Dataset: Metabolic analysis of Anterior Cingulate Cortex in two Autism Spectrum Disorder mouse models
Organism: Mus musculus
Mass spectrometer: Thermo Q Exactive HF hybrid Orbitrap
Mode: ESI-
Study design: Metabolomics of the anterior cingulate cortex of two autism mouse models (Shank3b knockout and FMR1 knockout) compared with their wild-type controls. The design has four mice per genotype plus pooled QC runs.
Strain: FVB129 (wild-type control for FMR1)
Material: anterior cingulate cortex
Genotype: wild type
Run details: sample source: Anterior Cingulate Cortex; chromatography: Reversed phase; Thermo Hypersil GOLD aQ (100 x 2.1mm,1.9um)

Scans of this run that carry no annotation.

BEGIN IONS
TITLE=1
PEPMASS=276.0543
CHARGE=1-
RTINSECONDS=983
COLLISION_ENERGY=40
131.0138 100
130.0174 71
232.0477 40
145.0300 34
144.0330 31
125.8686 30
101.0051 30
241.2389 28
END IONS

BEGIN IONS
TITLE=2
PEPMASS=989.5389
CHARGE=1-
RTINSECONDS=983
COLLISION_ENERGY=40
501.0932 100
745.3080 39
727.2992 26
302.2924 18
352.3487 10
349.0355 9
168.8103 9
140.0903 8
END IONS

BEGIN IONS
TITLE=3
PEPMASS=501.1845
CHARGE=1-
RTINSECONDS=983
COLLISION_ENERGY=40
302.2905 100
501.1804 40
113.8460 18
END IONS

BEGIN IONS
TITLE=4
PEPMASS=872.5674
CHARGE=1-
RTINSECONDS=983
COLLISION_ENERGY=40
78.9594 100
255.2321 94
522.8203 64
444.2495 58
290.8181 55
155.0450 54
594.9152 52
129.1389 49
END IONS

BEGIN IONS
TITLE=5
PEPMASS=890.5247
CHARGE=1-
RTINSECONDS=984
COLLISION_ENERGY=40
115.9210 100
130.9446 43
302.2945 9
286.2663 5
852.3589 5
118.0222 5
END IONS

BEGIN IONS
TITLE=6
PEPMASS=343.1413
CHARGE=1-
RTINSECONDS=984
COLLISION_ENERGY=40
302.3016 100
343.1421 72
177.9038 71
302.2661 40
175.9232 32
326.7964 26
202.9913 25
268.3042 24
61.0470 23
END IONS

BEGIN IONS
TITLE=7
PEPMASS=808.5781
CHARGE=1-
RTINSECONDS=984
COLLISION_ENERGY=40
255.2337 100
78.9592 99
283.2653 85
303.2352 61
317.2493 49
285.2236 39
281.2482 34
302.2874 32
419.2567 30
785.4972 28
640.0847 27
152.1281 25
62.9262 25
246.1591 23
END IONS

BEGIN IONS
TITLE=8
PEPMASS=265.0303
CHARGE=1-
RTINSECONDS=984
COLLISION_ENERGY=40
133.0096 100
265.0287 30
96.9603 26
249.0929 18
61.9828 14
END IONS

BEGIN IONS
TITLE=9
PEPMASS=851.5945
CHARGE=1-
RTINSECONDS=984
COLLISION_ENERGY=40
607.3737 100
851.5928 54
302.2872 26
591.3425 24
363.1501 19
255.2331 14
437.1690 12
78.9593 9
295.2273 8
94.0598 7
435.2308 6
346.6737 6
END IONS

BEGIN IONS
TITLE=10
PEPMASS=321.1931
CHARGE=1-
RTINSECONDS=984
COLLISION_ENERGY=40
321.1931 100
303.1817 44
76.9703 42
302.2725 9
302.3099 7
94.9810 6
150.9882 6
303.3000 4
298.9568 4
259.8352 4
END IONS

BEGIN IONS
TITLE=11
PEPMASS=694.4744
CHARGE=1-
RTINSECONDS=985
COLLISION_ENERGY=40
302.3012 100
115.9208 65
130.9446 37
502.3501 35
271.8866 33
51.9130 32
88.0751 29
64.9225 28
END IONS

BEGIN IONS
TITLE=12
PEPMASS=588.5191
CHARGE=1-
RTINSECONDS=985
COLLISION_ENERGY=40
588.5174 100
302.2957 34
444.3759 24
145.8311 15
59.9034 14
END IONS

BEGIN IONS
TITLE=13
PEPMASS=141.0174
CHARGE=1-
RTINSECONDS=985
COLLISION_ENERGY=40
59.0141 100
96.4049 17
91.7631 16
90.2182 16
END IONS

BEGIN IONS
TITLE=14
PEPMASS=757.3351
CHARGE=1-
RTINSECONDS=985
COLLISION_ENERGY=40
115.9211 100
302.3064 57
130.9445 33
302.2669 31
78.9593 27
281.2502 20
491.1224 19
314.2012 17
479.0435 16
159.9313 16
53.9500 16
259.1058 15
114.8383 14
END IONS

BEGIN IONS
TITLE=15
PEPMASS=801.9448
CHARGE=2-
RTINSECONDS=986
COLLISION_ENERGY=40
302.2815 100
255.2333 61
281.2512 58
152.9965 53
1544.8440 36
258.1888 30
269.0118 30
328.9557 29
283.2648 28
END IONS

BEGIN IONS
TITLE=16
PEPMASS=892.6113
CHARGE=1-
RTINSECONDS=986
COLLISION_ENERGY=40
115.9211 100
130.9453 46
327.2353 38
523.8740 36
646.7708 34
890.7855 34
667.6122 33
493.8690 33
78.9594 32
129.9177 31
283.2700 31
91.0175 25
END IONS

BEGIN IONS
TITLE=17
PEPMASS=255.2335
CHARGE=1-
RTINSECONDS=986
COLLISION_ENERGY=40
255.2337 100
73.0771 1
END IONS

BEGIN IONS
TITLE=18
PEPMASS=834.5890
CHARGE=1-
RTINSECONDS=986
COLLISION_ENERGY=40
255.2339 100
78.9593 99
281.2496 79
283.2657 43
152.9958 36
699.5045 33
419.2584 32
125.0014 24
760.5487 20
747.4965 19
297.2448 16
59.0142 13
445.2732 11
437.2694 8
END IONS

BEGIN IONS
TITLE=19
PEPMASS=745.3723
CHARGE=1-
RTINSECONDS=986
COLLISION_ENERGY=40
281.2495 100
255.2336 79
282.2523 43
685.3447 33
501.0939 33
256.2359 33
78.9591 29
302.3085 16
253.2171 10
481.3118 8
456.5235 8
316.2655 8
354.7443 8
152.9960 7
END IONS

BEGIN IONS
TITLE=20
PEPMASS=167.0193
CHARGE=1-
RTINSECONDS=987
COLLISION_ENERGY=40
147.0256 100
153.0035 21
134.9933 19
151.0076 12
END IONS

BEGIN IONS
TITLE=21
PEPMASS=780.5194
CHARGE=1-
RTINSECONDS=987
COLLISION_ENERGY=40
302.2914 100
317.2138 36
78.9595 28
113.0977 22
260.0778 21
139.9208 20
END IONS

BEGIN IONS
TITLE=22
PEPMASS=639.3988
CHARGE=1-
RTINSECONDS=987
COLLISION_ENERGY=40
395.1755 100
363.1498 36
639.3991 31
302.2935 7
379.1440 5
END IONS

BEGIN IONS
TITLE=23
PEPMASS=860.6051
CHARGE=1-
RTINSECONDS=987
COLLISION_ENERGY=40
281.2491 100
78.9592 35
725.5151 17
302.2992 14
203.9915 8
146.1478 7
195.1340 7
END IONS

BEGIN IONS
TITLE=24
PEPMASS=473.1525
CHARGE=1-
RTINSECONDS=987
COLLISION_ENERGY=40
473.1530 100
228.9303 23
423.1137 18
351.8018 9
142.1007 8
227.1031 8
END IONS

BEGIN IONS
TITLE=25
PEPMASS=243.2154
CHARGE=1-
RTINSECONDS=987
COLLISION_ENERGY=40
243.2156 100
142.9252 17
227.1838 14
218.7920 8
END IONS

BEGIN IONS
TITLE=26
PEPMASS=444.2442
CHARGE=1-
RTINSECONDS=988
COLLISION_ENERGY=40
444.2453 100
302.2942 56
417.3014 15
213.2644 14
END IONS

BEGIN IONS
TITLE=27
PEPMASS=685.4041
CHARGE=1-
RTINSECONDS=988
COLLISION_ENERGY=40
381.1597 100
625.3805 57
363.1484 35
441.1251 18
365.1260 9
459.1375 7
423.1171 7
302.2951 6
174.9587 6
201.9546 6
227.7816 6
355.1043 6
384.0882 6
175.1618 5
END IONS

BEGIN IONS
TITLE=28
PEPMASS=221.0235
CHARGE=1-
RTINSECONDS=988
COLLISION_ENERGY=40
221.0240 100
89.0025 14
203.0137 3
143.0816 3
END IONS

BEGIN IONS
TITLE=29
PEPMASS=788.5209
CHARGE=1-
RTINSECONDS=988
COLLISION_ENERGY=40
281.2489 100
327.2334 75
78.9593 67
283.2653 55
152.9967 47
701.5085 39
788.5276 37
419.2566 27
302.2753 24
302.3149 23
61.9736 15
501.1251 14
76.0904 13
END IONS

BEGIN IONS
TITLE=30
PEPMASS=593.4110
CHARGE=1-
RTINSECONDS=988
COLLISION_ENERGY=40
302.2931 100
218.1125 21
400.9589 21
68.0748 20
END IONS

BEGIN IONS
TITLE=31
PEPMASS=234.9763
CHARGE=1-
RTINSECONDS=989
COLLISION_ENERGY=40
59.0140 100
148.9396 5
207.9531 5
234.9756 4
END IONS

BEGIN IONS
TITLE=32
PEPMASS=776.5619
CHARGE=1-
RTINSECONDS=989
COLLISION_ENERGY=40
331.2657 100
78.9594 68
776.5535 52
327.2342 49
302.3057 35
346.8587 20
288.8992 20
648.8539 19
255.2340 19
263.9949 18
189.8919 16
END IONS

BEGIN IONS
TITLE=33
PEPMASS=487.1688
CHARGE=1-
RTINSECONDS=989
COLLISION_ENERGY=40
487.1714 100
455.1440 15
242.9470 12
228.9277 10
73.8887 8
END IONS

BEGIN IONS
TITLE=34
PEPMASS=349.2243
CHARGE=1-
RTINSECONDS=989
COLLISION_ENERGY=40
349.2244 100
317.1995 14
64.0714 8
107.8758 8
242.1750 7
END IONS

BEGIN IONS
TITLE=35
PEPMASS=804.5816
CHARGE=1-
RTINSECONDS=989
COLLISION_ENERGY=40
255.2336 100
281.2491 48
302.2844 35
744.5505 26
78.9591 25
341.2493 23
425.4337 8
END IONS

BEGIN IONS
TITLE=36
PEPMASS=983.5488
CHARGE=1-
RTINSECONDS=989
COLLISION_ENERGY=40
115.9211 100
130.9449 35
302.3044 31
559.4276 12
928.3134 11
235.7377 11
199.0290 11
172.8960 10
145.0007 10
END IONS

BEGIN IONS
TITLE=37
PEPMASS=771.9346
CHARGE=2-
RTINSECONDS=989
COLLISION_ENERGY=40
281.2491 100
283.2646 28
835.2862 21
282.2532 20
255.2343 19
152.9963 14
302.2749 14
302.3110 13
290.0897 11
438.1431 10
142.0511 9
309.2444 8
702.7450 8
206.8944 8
END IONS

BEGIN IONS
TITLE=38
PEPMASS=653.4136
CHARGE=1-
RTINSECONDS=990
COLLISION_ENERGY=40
409.1919 100
653.4090 47
264.4747 18
53.7009 17
51.4368 17
67.3877 17
95.3292 16
70.5626 15
58.2523 15
END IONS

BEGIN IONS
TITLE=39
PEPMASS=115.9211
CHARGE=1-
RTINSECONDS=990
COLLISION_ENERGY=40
115.9210 100
99.9261 40
100.9264 1
END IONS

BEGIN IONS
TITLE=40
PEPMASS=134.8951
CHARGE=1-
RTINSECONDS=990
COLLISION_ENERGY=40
134.8951 100
99.9260 7
120.9772 4
74.0132 1
58.9668 1
END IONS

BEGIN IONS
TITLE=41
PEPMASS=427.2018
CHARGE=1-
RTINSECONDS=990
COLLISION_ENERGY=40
182.9791 100
168.9638 59
395.1745 25
427.2011 24
363.1497 11
411.1693 7
64.9995 5
END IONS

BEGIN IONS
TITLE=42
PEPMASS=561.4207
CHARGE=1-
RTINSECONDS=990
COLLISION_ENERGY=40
561.4200 100
302.3009 9
540.1670 8
292.3315 7
END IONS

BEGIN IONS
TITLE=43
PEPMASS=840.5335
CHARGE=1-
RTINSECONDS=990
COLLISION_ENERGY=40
302.2931 100
255.2335 88
327.2334 43
78.9595 37
766.5405 34
59.0141 33
790.5264 32
279.2337 23
653.9371 22
275.1568 22
442.7380 22
END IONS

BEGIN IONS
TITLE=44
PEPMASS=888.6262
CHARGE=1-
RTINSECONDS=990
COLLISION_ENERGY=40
888.6179 100
96.9604 65
770.2397 31
389.0100 28
137.9799 26
END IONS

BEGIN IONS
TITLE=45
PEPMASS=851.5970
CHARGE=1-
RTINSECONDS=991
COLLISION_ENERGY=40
607.3716 100
851.5955 61
255.2337 41
78.9593 27
363.1486 26
437.1689 24
591.3365 20
256.2381 20
295.2285 18
791.5446 18
59.0138 10
296.2308 9
165.8238 9
511.4273 8
END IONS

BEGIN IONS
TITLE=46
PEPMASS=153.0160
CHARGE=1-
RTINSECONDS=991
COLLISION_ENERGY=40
133.0097 100
153.0161 21
134.0084 4
78.9591 3
END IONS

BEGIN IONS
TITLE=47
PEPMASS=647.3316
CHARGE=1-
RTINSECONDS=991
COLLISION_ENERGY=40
647.3320 100
302.2974 91
297.1498 25
263.0870 20
END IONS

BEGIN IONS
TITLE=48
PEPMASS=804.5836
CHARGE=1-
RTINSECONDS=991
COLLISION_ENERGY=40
255.2341 100
281.2497 51
78.9594 40
341.2493 33
744.5505 25
327.2334 12
480.3061 10
446.4119 10
683.5777 8
END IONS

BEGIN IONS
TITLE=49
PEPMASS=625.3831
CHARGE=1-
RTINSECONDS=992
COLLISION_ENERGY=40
381.1603 100
363.1497 35
625.3822 23
365.1299 8
210.9565 7
381.2173 3
302.2927 3
END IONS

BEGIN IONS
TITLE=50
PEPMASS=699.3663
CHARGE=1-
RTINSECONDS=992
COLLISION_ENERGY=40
281.2496 100
699.3609 56
255.2348 42
78.9596 28
395.1763 18
417.2415 14
152.9966 12
423.1158 9
639.3958 9
435.2484 9
455.1393 8
326.9237 7
302.3080 6
241.1788 6
END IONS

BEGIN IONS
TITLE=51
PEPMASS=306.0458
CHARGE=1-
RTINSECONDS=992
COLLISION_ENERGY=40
174.0249 100
302.3048 85
288.0352 66
175.0215 58
302.2666 53
140.0996 28
129.9184 28
END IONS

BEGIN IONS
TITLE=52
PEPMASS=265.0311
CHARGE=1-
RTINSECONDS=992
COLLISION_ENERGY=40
133.0097 100
265.0301 27
96.9604 26
131.0144 19
89.9928 13
END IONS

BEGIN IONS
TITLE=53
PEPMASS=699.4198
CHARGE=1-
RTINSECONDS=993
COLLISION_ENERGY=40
281.2496 100
255.2335 50
78.9594 40
417.2438 25
395.1746 21
152.9967 17
455.1415 15
423.1144 10
435.2518 7
405.6530 7
454.3824 7
325.2672 7
639.4066 7
329.6722 7
END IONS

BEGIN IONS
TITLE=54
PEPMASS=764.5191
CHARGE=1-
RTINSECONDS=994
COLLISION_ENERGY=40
303.2333 100
281.2490 48
255.2330 47
227.2024 43
690.5082 35
764.5225 21
78.9594 21
59.0140 16
274.8810 12
478.2925 9
650.4898 7
412.9706 7
611.4563 6
212.1320 6
END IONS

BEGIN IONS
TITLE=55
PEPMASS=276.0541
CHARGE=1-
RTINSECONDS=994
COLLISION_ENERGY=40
131.0143 100
130.0179 74
145.0298 54
276.0560 43
144.0330 35
258.0452 23
232.0469 21
92.0337 18
54.9120 17
END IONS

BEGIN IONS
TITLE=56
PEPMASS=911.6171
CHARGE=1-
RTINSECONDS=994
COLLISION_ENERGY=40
302.2781 100
851.5983 85
607.3713 48
850.8685 40
111.8515 35
522.9575 33
382.3088 31
END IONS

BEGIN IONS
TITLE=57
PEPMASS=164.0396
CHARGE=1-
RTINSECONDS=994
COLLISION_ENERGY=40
144.0330 100
145.0306 38
149.0098 32
119.9247 29
130.9444 21
END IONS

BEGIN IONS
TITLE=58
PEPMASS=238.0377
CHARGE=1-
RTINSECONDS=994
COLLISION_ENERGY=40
59.0139 100
150.4733 18
53.2689 18
88.5616 15
END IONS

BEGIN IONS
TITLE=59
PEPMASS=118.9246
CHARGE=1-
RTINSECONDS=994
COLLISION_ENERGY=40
118.9246 100
101.9241 5
99.9262 3
END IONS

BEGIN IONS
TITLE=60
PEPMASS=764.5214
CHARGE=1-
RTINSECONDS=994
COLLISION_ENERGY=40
303.2334 100
281.2489 49
227.2022 28
255.2347 27
690.5093 21
78.9594 19
764.5161 18
59.0139 11
302.3095 11
274.8808 9
478.2936 8
302.2684 8
140.0118 7
275.8801 5
END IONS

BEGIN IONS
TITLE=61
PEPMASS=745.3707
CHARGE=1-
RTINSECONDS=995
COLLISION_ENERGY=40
281.2486 100
255.2348 89
685.3434 65
78.9591 49
501.0910 48
282.2531 42
302.3047 34
256.2388 30
167.8048 21
152.9959 20
366.9505 19
382.8303 18
314.0612 18
END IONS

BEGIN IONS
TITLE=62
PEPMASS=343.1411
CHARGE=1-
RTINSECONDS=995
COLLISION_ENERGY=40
343.1403 100
177.9044 47
99.9257 40
115.9211 29
176.8946 29
174.9534 25
END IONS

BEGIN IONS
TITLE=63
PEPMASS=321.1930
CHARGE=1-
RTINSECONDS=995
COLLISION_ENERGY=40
321.1923 100
76.9702 41
303.1825 31
302.2976 22
287.1502 10
150.9893 9
END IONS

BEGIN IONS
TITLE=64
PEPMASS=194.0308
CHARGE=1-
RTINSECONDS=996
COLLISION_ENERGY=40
130.0172 100
162.0288 68
163.0245 55
131.0141 54
155.2015 49
END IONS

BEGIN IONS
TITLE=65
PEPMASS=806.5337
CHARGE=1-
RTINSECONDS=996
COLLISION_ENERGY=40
806.5307 100
255.2341 91
78.9592 75
283.2639 71
343.2253 53
530.3142 35
302.2920 35
686.4144 32
242.1941 32
125.9741 28
END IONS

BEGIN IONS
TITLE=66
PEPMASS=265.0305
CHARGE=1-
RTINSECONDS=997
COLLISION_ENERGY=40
133.0095 100
265.0306 27
221.0234 26
131.0137 19
96.9603 14
242.8079 7
59.0139 7
119.1273 7
247.0246 7
153.9040 6
75.0763 6
108.8888 6
END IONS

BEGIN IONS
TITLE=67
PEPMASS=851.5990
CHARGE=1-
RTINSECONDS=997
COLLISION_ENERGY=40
607.3715 100
851.5987 60
302.3010 50
78.9591 39
255.2339 28
591.3371 24
256.2395 16
437.1675 15
66.9490 15
328.2386 15
203.8022 15
579.5886 15
END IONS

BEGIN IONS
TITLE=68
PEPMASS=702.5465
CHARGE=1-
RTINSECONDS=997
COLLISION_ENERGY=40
302.2822 100
255.2348 86
702.5386 65
281.2501 47
315.7987 26
456.6785 26
185.1419 25
311.9923 24
61.9887 23
76.9649 22
149.1283 22
87.9419 20
END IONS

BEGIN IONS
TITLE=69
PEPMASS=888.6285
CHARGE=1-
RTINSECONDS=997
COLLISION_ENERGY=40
96.9604 100
302.2867 64
888.6208 51
225.2624 49
695.2209 44
END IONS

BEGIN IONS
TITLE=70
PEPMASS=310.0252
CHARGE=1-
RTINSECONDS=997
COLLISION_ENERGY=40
302.2756 100
302.3189 56
292.0128 42
57.0013 27
158.8580 26
END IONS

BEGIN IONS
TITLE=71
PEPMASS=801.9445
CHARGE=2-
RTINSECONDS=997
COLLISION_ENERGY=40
255.2345 100
152.9958 53
719.4667 44
720.4612 30
456.7616 28
865.2888 28
679.6609 27
874.1525 27
391.2252 25
122.0198 24
128.5480 24
112.2292 21
146.9115 21
END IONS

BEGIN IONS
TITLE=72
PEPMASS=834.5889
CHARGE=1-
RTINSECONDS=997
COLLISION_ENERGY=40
78.9593 100
255.2335 96
283.2657 89
281.2485 70
152.9964 63
419.2570 48
760.5432 44
125.0014 34
297.2442 31
59.0140 25
747.4968 22
699.4949 20
END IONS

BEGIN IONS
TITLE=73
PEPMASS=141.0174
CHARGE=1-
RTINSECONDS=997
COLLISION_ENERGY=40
59.0140 100
129.9077 14
83.8846 13
52.9639 12
END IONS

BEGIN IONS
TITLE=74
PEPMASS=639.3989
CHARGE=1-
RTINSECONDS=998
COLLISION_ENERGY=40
395.1756 100
363.1501 38
639.3990 28
302.2754 11
379.1437 5
208.9769 4
549.7705 4
224.9719 4
569.2635 4
337.1369 3
END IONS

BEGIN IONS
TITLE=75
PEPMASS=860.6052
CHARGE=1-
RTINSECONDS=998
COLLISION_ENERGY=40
281.2496 100
78.9595 33
725.5112 25
125.0013 23
302.3048 18
670.6458 17
621.4020 17
234.0940 16
152.9978 14
286.2305 13
END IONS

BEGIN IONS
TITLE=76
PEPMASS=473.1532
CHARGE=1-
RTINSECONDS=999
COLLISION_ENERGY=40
473.1532 100
302.2874 44
228.9304 17
351.8693 12
END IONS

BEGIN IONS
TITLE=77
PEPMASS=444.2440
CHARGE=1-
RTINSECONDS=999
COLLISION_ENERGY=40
444.2451 100
114.1797 30
142.7704 24
125.5505 22
END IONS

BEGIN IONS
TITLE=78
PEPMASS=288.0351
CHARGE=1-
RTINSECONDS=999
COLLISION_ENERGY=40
288.0361 100
84.0126 23
169.0672 19
94.9796 19
END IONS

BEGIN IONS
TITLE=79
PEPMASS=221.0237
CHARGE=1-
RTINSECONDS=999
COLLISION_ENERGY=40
221.0237 100
89.0026 10
203.0137 3
177.0164 3
87.0067 2
197.9487 2
51.9344 1
155.9241 1
END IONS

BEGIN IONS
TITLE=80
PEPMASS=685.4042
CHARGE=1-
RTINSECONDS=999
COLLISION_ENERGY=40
381.1597 100
625.3859 44
302.3045 34
363.1507 34
423.1179 17
302.2629 17
441.1275 12
560.3127 10
84.9282 8
430.1400 8
60.0115 8
END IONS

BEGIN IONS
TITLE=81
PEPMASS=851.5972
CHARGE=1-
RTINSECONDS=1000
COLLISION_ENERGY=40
607.3737 100
302.2773 73
78.9592 46
302.3190 35
363.1466 28
759.4431 26
245.8933 24
255.2348 23
339.7379 20
72.0046 19
118.9546 18
END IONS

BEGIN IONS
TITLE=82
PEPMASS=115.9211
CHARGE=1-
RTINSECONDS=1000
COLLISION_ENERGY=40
115.9210 100
99.9261 40
END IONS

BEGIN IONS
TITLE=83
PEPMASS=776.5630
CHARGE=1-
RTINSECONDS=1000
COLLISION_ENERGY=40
331.2657 100
776.5552 52
302.2867 33
78.9592 33
255.2328 20
233.0031 14
423.1940 14
377.6912 14
149.1485 14
167.8259 13
129.9222 12
125.0847 12
END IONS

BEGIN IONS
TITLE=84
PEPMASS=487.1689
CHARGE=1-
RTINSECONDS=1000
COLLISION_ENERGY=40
487.1665 100
302.3054 60
455.1396 19
284.9387 17
169.1288 16
267.0993 15
246.0938 14
291.9655 14
81.0364 13
53.9889 13
END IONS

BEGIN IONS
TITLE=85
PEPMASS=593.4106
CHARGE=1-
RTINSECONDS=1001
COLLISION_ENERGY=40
360.8940 100
163.7324 100
469.8788 97
80.9721 93
62.6031 82
END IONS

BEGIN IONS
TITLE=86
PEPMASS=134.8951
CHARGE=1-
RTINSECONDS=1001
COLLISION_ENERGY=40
134.8951 100
99.9261 5
93.0354 2
60.9761 2
END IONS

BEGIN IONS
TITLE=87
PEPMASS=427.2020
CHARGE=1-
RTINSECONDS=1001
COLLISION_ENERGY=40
182.9786 100
168.9635 62
302.2711 46
302.3163 39
427.2032 16
END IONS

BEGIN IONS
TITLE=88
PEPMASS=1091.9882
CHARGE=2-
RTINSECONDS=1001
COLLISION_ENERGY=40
1091.9851 100
290.0904 58
1495.7078 29
396.4808 26
637.7467 25
675.6641 25
757.7982 24
823.2869 22
149.9316 22
END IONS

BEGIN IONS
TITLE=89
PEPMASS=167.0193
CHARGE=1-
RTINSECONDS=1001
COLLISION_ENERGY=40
147.0258 100
153.0028 27
90.2273 18
163.4950 17
96.3606 16
89.3916 16
END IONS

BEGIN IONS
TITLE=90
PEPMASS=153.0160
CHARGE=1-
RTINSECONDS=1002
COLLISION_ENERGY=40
133.0097 100
153.0161 18
134.0085 4
78.9594 3
END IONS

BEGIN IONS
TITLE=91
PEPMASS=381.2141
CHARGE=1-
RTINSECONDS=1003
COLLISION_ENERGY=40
59.0141 100
302.3013 35
117.9549 13
171.0579 11
253.9131 10
168.8005 10
102.8882 9
END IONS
